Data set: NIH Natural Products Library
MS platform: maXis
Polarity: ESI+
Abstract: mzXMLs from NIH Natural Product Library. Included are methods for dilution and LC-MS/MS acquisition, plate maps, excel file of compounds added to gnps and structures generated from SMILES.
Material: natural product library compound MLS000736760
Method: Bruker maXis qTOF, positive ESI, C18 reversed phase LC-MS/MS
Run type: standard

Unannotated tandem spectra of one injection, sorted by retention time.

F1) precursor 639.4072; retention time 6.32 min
110.020 13
118.978 10
131.860 9
141.051 10
157.054 11
183.095 12
187.158 12
188.063 11
199.089 22
215.941 13
243.122 10
247.161 11
273.100 10
280.191 11
301.143 30
301.176 10
341.159 9
371.176 12
375.194 11
392.203 9
437.209 11
539.289 11
554.303 10
577.382 9
578.057 9
627.364 12
637.484 10
639.407 100

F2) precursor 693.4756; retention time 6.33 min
111.039 7
184.074 11
185.137 11
247.950 9
285.150 9
287.130 9
301.127 10
311.301 8
312.292 8
347.256 9
363.181 13
364.194 11
365.188 9
366.181 10
371.291 8
385.183 9
419.184 11
426.258 11
429.292 8
454.846 8
473.156 10
473.875 8
483.827 8
525.307 8
593.374 8
655.459 10
691.519 10
693.477 100

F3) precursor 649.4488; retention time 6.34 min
137.136 5
138.131 8
147.112 5
226.946 7
242.922 7
286.978 6
292.119 6
292.936 6
296.254 6
304.171 6
306.826 6
319.164 23
320.161 11
321.201 7
323.248 8
323.369 6
371.153 6
385.199 7
413.814 6
421.428 6
436.910 6
468.863 7
484.848 6
580.294 6
626.387 6
627.240 5
647.466 6
649.451 100

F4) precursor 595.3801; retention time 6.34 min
110.039 10
127.028 11
139.120 10
155.065 8
170.088 8
177.057 10
200.098 8
225.139 8
243.111 7
255.014 8
262.999 12
303.145 9
319.163 8
334.170 10
347.163 8
379.738 10
380.813 9
421.358 10
422.237 7
464.014 9
509.242 8
509.283 9
523.316 10
543.987 10
554.814 10
571.163 8
593.360 10
595.383 100

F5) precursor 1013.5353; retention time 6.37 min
97.039 10
128.955 9
140.077 13
217.048 13
226.955 13
245.942 14
262.038 9
263.952 10
288.927 14
290.136 13
294.144 11
305.969 13
316.155 11
335.784 12
353.172 100
353.362 10
354.178 23
355.183 12
356.902 11
369.338 11
370.050 15
371.174 24
372.189 10
484.747 11
567.758 14
625.098 9
711.360 9
738.491 10

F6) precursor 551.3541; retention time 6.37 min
105.032 11
112.044 11
129.992 8
130.847 11
141.052 10
152.995 8
159.076 10
172.066 9
177.054 14
199.092 8
201.915 9
217.119 14
222.905 10
226.949 9
231.103 8
256.086 8
275.087 10
291.181 10
298.347 8
304.143 12
319.121 8
345.182 11
371.245 9
426.218 11
445.169 9
549.315 8
549.371 8
551.360 100

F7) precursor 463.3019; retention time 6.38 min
112.044 7
122.019 6
127.035 6
144.991 6
156.071 8
159.114 5
185.015 6
199.100 7
200.101 10
250.098 7
262.125 6
276.949 6
317.068 6
326.666 5
337.166 5
337.778 7
356.128 7
377.081 6
377.198 6
379.195 5
386.849 8
401.189 6
404.229 6
408.204 5
416.250 7
439.104 6
458.836 7
463.306 100

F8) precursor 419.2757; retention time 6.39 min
111.041 12
127.041 7
132.097 10
140.098 9
157.059 12
171.065 9
200.137 10
204.070 9
214.157 9
217.051 13
235.062 10
239.037 9
241.041 10
249.928 7
293.137 9
294.133 7
324.791 9
332.121 7
333.155 10
343.328 7
361.205 4
366.158 9
374.227 6
375.155 8
376.147 9
380.090 6
403.287 6
419.278 100

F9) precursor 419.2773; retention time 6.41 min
156.073 14
157.811 4
217.048 9
224.008 14
228.207 20
238.769 2
247.245 13
252.980 16
293.132 19
295.028 9
311.712 14
321.154 13
328.922 9
334.185 13
341.137 13
374.289 16
375.148 21
376.158 9
393.197 19
413.008 15
419.275 100

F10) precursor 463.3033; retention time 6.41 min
199.105 23
202.074 15
208.090 23
242.012 16
262.992 14
274.121 8
275.199 8
289.130 21
310.192 13
332.092 20
349.284 15
371.168 12
377.186 16
381.112 19
384.168 11
385.287 20
405.138 14
419.179 12
420.186 8
461.278 22
461.321 21
463.303 100

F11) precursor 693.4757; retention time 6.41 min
132.980 8
153.098 8
234.922 14
265.753 10
294.943 8
303.137 6
311.248 10
319.227 10
353.167 6
354.181 9
357.222 7
361.179 10
362.299 8
363.152 9
363.179 9
364.166 8
365.157 6
367.134 6
371.157 6
371.909 14
375.256 8
409.102 7
487.327 6
509.148 7
547.054 8
551.144 6
625.411 6
693.472 100

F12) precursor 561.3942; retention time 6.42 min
156.954 17
219.117 14
256.892 15
268.874 19
301.138 13
301.701 14
322.861 12
337.742 11
353.178 21
366.955 14
371.149 14
393.221 15
445.055 14
457.273 14
465.159 15
468.057 12
468.862 6
471.188 12
487.239 12
546.291 12
555.700 19
557.358 16
558.180 15
558.265 12
559.394 31
561.397 100
